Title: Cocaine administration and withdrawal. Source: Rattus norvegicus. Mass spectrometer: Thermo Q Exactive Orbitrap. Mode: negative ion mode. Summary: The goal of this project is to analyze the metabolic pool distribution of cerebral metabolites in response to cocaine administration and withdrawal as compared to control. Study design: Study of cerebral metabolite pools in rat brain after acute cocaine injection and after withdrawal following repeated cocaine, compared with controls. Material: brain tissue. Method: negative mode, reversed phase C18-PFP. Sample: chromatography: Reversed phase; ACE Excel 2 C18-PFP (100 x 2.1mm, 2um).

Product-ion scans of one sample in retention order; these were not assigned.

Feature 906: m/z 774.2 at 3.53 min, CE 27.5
# Top
758.5
# High
754.4
# Mid
763.0
# Low
716.8 717.5 725.9 753.8 760.5 761.2

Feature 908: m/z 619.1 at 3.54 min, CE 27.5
# Top
606.6
# High
603.4
# Mid
477.9 483.9 610.1
# Low
592.6 607.7

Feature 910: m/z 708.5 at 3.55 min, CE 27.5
# Top
684.6 693.3 694.0
# High
678.5
# Mid
487.3 663.4 669.4 679.2
# Low
585.1 602.3 608.5 670.2 675.2 675.9 685.3 690.2 691.3 696.6 699.2

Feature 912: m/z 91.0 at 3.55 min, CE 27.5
# Top
90.9
# Mid
59.0 71.0
# Low
74.9 89.0

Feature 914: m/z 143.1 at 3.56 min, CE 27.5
# Top
143.0
# Low
97.0 99.1 102.1 103.0 111.1 113.1 125.0

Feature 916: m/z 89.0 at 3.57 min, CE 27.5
# Top
89.0
# Mid
88.2

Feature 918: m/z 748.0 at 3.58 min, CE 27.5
# Top
703.6 714.5 732.5
# High
736.9
# Mid
517.0 667.2 689.1 692.3 698.9 710.2 711.1 727.8
# Low
507.1 688.0 690.0 699.8 708.3 709.3 711.9 713.8 715.3 722.4 728.5

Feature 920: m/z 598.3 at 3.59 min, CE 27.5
# Top
516.8 562.7 585.8 589.2
# High
571.6
# Mid
472.3 506.8 566.9 567.8 571.0 580.9 582.4 583.3 586.7
# Low
459.4 462.1 465.3 473.5 553.2 558.3 560.0 563.5 572.4 577.5 578.3 579.7 587.3 588.0

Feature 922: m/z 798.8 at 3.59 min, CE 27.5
# Top
754.4 765.3
# High
783.4
# Mid
760.7 775.5 787.8
# Low
680.2 708.7 749.5 750.2 766.6 769.9 776.4 778.8

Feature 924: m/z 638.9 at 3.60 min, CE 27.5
# Top
516.8 603.4 611.9 626.3
# High
630.1
# Mid
506.7 526.8 600.0 618.0 620.7 622.4
# Low
472.0 507.5 510.9 586.0 597.0 604.3 607.4 608.7 612.8 624.5 627.4 629.1

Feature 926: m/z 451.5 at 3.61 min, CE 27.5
# Top
225.1 433.4
# Mid
226.2 367.3 434.3
# Low
333.2 351.3 368.4

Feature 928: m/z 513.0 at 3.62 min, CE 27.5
# Top
451.4
# Mid
495.3 496.3
# Low
417.0 469.2 494.3

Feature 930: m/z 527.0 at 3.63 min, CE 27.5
# Top
451.3
# High
420.1 482.1 483.1 494.3
# Mid
306.1 358.4 364.1 448.5 456.2 457.1 465.4 466.2 508.4 509.1 510.0
# Low
169.0 243.3 371.1 380.1 407.4 430.9 436.0 446.0 476.0 491.8 498.3 515.2

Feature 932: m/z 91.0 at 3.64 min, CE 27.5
# Top
91.0
# Mid
59.0 70.9
# Low
61.0 89.0

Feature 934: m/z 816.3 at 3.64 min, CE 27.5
# Top
800.8
# High
805.3
# Mid
491.0 491.8 586.5 604.5 733.1 739.7 748.3 753.2 756.8 757.8 761.7 773.9 795.5 796.4 801.6 802.6 803.6 807.6
# Low
256.1 456.5 662.3 663.3 675.0 747.1 780.1 808.4

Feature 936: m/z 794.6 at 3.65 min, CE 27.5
# Top
785.6
# Mid
742.3 777.1 786.6
# Low
743.6 771.9 776.4 778.6

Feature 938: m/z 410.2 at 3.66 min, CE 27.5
# Top
263.1 281.1 392.2
# High
128.0
# Mid
219.1 264.2 282.2 393.3
# Low
145.9 220.1 348.2 366.3 367.1 374.2

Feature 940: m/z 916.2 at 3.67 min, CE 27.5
# Top
906.8
# High
907.7
# Mid
897.8
# Low
898.6

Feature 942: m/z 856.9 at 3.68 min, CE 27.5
# Top
797.1
# Mid
716.7 792.8 798.2 801.6
# Low
652.2 702.0 708.4 717.6 793.6 843.7 844.9

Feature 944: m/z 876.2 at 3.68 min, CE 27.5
# Top
825.0 854.1 854.9 858.5 861.5
# High
624.6 814.3 830.1 831.3 846.9 851.1 853.0
# Mid
281.2 471.6 521.0 537.2 681.5 684.9 777.5 824.1 828.1 833.4 839.6 843.1 848.0 857.7 859.2 862.1

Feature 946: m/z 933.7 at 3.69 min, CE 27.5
# Top
710.2
# High
681.7
# Mid
591.4 701.1 709.1 711.1 758.6 767.6 833.7 924.7
# Low
646.1 674.6 682.5 702.3 834.6 856.1 902.6 915.4

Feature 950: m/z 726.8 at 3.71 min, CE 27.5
# Top
711.3
# High
706.7
# Mid
674.1 695.9 696.5 708.2 713.4 715.8
# Low
483.7 697.1 700.0 702.3 708.9 710.6 714.9 716.9

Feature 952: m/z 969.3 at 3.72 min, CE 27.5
# Top
948.6
# High
954.4 955.0
# Mid
717.2 717.8 942.9 948.0 949.6 957.0 957.7
# Low
674.2 708.0 916.2 943.8 950.9 951.6

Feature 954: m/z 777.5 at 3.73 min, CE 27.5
# Top
762.0
# Mid
717.1 726.0 757.6 764.1 766.3
# Low
718.2 726.9

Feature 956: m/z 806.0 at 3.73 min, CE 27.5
# Top
790.6
# Mid
786.2
# Low
717.1 794.9

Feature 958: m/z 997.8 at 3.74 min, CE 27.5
# Top
774.1
# High
745.6 774.9
# Mid
710.3 719.3 746.5 764.8 765.6 773.2 822.7 831.7 897.7 898.7 979.7 988.7
# Low
648.3 720.4 736.4 738.6 823.8 832.7 938.3 960.0 960.6 961.4 967.6 974.9 980.5

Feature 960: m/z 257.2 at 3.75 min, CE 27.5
# Top
239.2
# High
195.2
# Mid
196.2 240.2

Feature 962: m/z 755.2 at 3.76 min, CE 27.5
# Top
739.9
# High
739.3
# Mid
735.5 744.2
# Low
728.6 732.1

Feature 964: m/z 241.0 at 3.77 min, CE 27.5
# Top
198.0
# Mid
199.1
# Low
241.1

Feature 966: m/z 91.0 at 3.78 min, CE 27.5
# Top
91.0
# Mid
71.0 88.9
# Low
58.9

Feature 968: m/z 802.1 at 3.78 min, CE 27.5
# Top
757.7 768.7
# High
769.5 775.4 779.9 786.4 787.3
# Mid
686.9 709.0 753.5 758.4 764.4 772.6 782.2 783.0 785.7 790.8
# Low
652.3 728.8 761.7 765.1 766.1 767.2 773.6 776.4 781.3 789.3 791.5

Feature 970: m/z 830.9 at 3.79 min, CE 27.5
# Top
786.4 797.4 815.5
# Mid
781.9 792.6 810.6 819.8
# Low
708.6 775.5 785.3 787.4 793.7 807.6 818.1

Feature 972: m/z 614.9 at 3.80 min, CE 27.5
# Top
581.7 599.4
# Mid
423.3 424.0 570.6 577.1 601.2 603.9
# Low
487.4 594.7 600.6

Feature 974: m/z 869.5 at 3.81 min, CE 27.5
# Top
738.4
# High
739.4
# Low
522.4 528.4 618.3 659.5 694.4

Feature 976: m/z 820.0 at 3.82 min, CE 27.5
# Top
775.6
# High
801.9 807.9
# Mid
487.3 496.4 702.2 703.0 724.3 732.9 765.8 769.7 776.3 798.0 799.3 802.6 804.2 808.6
# Low
457.3 472.1 472.7 727.2 751.4 761.0 770.7 793.3 796.4 800.0 810.0

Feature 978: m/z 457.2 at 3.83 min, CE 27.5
# Top
345.1 375.1 377.2
# High
343.2 346.2
# Mid
311.2 313.1 376.3 378.2
# Low
299.1 314.3 360.2 362.2 414.3 439.3

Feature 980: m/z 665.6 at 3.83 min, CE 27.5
# Top
632.4
# Mid
487.3 628.1 652.1
# Low
653.6

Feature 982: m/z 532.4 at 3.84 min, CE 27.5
# Top
310.5 320.5 330.6 496.4
# Mid
311.4 314.6 324.9 457.8 477.1 481.5 487.2 488.1 489.0 497.4 510.1 514.2
# Low
249.0 269.6 304.8 321.2 331.4 335.8 399.4 409.3 472.2 485.5 502.1 515.1

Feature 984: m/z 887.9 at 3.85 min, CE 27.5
# Top
843.6
# High
825.6 843.0 869.7 875.4
# Mid
487.4 496.4 795.0 800.8 826.6 834.4 865.6 866.7 870.6 871.8 876.1
# Low
472.2 472.9 827.7 833.4 835.1 837.0 837.8 844.5 856.7 860.2 868.6 872.8

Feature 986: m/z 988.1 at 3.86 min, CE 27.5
# Top
764.1 792.4 793.2 876.2
# High
728.6 877.1
# Mid
729.4 755.1 756.4 757.3 765.1 783.2 794.1 850.2 887.9 888.6 910.6 969.6 970.5 978.7
# Low
758.1 784.2 840.8 851.0 894.6 965.5 966.7 979.7

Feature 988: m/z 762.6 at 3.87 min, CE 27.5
# Top
739.6 744.0 747.2
# High
742.7 746.6 750.5 751.3
# Mid
731.5 735.1
# Low
732.3 735.9 736.5 738.3 744.9 748.4 749.5 752.7

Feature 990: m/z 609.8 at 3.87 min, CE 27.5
# Top
593.9 596.7 597.7
# High
591.6 594.8 600.0
# Mid
563.7 588.0 589.1 590.6 599.0
# Low
316.5 338.9 423.5 527.9 535.7 545.1 550.4 551.4 580.9 581.8 584.8 585.5 595.8 600.8

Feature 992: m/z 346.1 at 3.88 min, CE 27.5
# Top
161.9

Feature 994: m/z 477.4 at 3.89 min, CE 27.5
# Top
391.3 415.3
# High
459.4
# Mid
392.2 416.4 460.3
# Low
233.2 343.1 433.4

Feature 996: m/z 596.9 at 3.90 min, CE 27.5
# Top
585.9
# High
578.4 585.0
# Mid
423.5 556.0 563.5 573.9 577.0 581.0 581.7
# Low
545.4 560.5 566.2 580.1 583.5 586.9

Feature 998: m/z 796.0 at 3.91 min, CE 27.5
# Top
756.0 780.2 781.2 786.0
# High
741.7 755.3 759.4 765.1 765.8 771.2 773.8 775.4 776.3
# Mid
715.2 717.1 727.0 735.9 737.1 745.6 757.1 762.0 769.4 770.1 771.9 774.7 782.0 783.5 784.2

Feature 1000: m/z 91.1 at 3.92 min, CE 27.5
# Top
90.9
# Mid
71.0
# Low
59.0 88.9

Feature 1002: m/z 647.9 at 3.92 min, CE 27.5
# Top
635.5
# High
614.7 628.2 631.3 636.3
# Mid
598.6 599.3 602.1 607.0 614.0 618.1 625.4 632.0 632.9
# Low
391.3 425.2 567.6 584.8 603.5 609.8 612.7 618.9 624.7 627.0 629.3 630.1 633.8 638.1

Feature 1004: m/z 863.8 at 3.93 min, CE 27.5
# Top
841.7 847.8 853.6
# High
837.8 843.8 848.6 851.6
# Mid
773.7 784.0 799.5 803.3 809.4 819.3 838.6 840.3 842.6 844.6 854.3
# Low
764.4 770.8 790.2 800.6 820.4 826.5 829.8 836.0 837.2 845.8

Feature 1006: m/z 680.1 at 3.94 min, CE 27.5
# Top
669.2
# Mid
661.8
# Low
664.8

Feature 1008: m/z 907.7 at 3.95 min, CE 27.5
# Top
891.1 897.2
# High
882.3 892.5
# Mid
349.4 876.5 883.3 886.0 886.7 887.6 891.8 893.4 895.1
# Low
789.2 795.5 807.9 826.6 866.8 870.2 870.9 877.4 879.9 880.8 885.4 888.4 889.1 896.0 898.6
